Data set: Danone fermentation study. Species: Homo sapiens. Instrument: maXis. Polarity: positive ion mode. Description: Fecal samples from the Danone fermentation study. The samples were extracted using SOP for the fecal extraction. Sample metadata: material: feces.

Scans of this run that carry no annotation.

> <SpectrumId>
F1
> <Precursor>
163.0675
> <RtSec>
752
Peak m/z  rel_int
77.0357  0.09
95.0510  0.11
105.0345  1.00
116.9695  0.22
117.9827  0.09
139.9866  0.09
END

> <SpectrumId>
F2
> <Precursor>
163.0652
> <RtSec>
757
Peak m/z  rel_int
83.0855  0.08
91.0464  0.11
99.9572  0.07
105.0330  1.00
106.0390  0.09
117.9833  0.11
119.9512  0.08
135.0777  0.08
END

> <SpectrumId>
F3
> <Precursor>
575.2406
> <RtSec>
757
Peak m/z  rel_int
201.0281  0.07
233.0764  0.10
261.1075  0.44
262.1215  0.07
337.1068  1.00
338.1126  0.21
365.1372  0.96
366.1366  0.29
464.0453  0.08
532.7668  0.10
END

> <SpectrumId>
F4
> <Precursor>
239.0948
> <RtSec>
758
Peak m/z  rel_int
105.0310  0.32
117.0951  0.19
123.0432  0.12
155.0701  0.09
162.9859  0.09
163.0736  1.00
198.9568  0.08
207.0614  0.09
209.9411  0.09
233.9387  0.12
END

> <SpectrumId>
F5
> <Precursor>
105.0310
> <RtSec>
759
Peak m/z  rel_int
77.0380  0.16
95.0410  0.08
95.0519  0.10
105.0325  1.00
END

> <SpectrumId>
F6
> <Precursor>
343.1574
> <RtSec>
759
Peak m/z  rel_int
105.0333  0.56
106.0318  0.04
131.0025  0.04
153.0215  0.04
163.0747  1.00
163.1623  0.04
164.0777  0.15
212.9843  0.05
238.0595  0.04
283.0235  0.09
END

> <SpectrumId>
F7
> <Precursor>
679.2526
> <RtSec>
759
Peak m/z  rel_int
105.0318  0.07
194.0067  0.04
337.1049  0.69
338.1086  0.09
365.0755  0.09
365.1362  1.00
366.1378  0.19
367.1457  0.07
418.7838  0.03
435.0541  0.03
END

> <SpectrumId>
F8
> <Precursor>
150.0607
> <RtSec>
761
Peak m/z  rel_int
77.0364  0.05
78.0431  0.08
105.0325  1.00
106.0383  0.07
122.0151  0.05
130.9973  0.05
132.0103  0.07
132.0844  0.05
134.1531  0.04
150.0623  0.65
END

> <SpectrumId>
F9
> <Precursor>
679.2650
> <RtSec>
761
Peak m/z  rel_int
164.0840  0.03
337.1052  0.51
338.0923  0.07
365.0930  0.04
365.1354  1.00
365.8786  0.04
366.1373  0.24
367.1316  0.06
569.8901  0.03
631.5776  0.03
END

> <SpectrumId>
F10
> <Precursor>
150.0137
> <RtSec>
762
Peak m/z  rel_int
77.0314  0.10
88.0225  0.08
99.0020  0.08
105.0332  1.00
106.0387  0.08
117.9597  0.07
122.0157  0.09
132.0060  0.26
144.9487  0.09
150.0139  0.22
END

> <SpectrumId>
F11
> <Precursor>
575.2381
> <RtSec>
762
Peak m/z  rel_int
233.0798  0.10
261.1108  0.80
262.1136  0.11
332.0025  0.07
335.8382  0.07
337.1035  1.00
338.1075  0.22
365.0753  0.10
365.1373  0.92
366.1400  0.18
END

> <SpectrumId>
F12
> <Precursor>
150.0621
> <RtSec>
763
Peak m/z  rel_int
77.0391  0.17
95.0505  0.06
105.0333  1.00
150.0643  0.65
END

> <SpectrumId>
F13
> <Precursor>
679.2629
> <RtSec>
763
Peak m/z  rel_int
334.7646  0.04
337.1057  0.38
338.1022  0.13
365.0856  0.03
365.1355  1.00
366.0895  0.03
366.1368  0.20
367.1418  0.03
510.1794  0.04
602.3885  0.04
END

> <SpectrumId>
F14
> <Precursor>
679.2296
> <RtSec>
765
Peak m/z  rel_int
337.1022  0.47
338.1097  0.06
339.1138  0.07
365.1358  1.00
366.1410  0.25
367.1447  0.04
END

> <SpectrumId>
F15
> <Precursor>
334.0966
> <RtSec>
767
Peak m/z  rel_int
105.0328  0.11
149.0597  1.00
150.0635  0.12
330.8481  0.04
END

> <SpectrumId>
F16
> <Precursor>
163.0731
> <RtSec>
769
Peak m/z  rel_int
77.0406  0.07
97.9909  0.03
105.0333  0.48
112.0281  0.05
136.9509  0.04
139.9826  0.11
151.0193  0.05
159.0325  0.04
163.0753  1.00
END

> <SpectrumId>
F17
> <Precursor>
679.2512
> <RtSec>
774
Peak m/z  rel_int
105.0324  0.04
197.0101  0.04
244.1073  0.03
337.1029  0.40
338.1083  0.09
365.1356  1.00
366.1398  0.23
479.9820  0.03
612.6250  0.03
END

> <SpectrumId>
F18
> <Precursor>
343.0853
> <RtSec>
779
Peak m/z  rel_int
105.0325  0.39
106.0375  0.04
163.0745  1.00
164.0789  0.10
340.1207  0.04
END

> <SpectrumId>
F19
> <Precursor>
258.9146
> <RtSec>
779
Peak m/z  rel_int
99.0422  0.40
133.9791  0.58
170.9166  0.52
178.9486  0.79
189.1596  0.46
195.9617  0.65
215.0258  1.00
238.9376  0.73
249.0594  0.71
255.9083  0.52
END
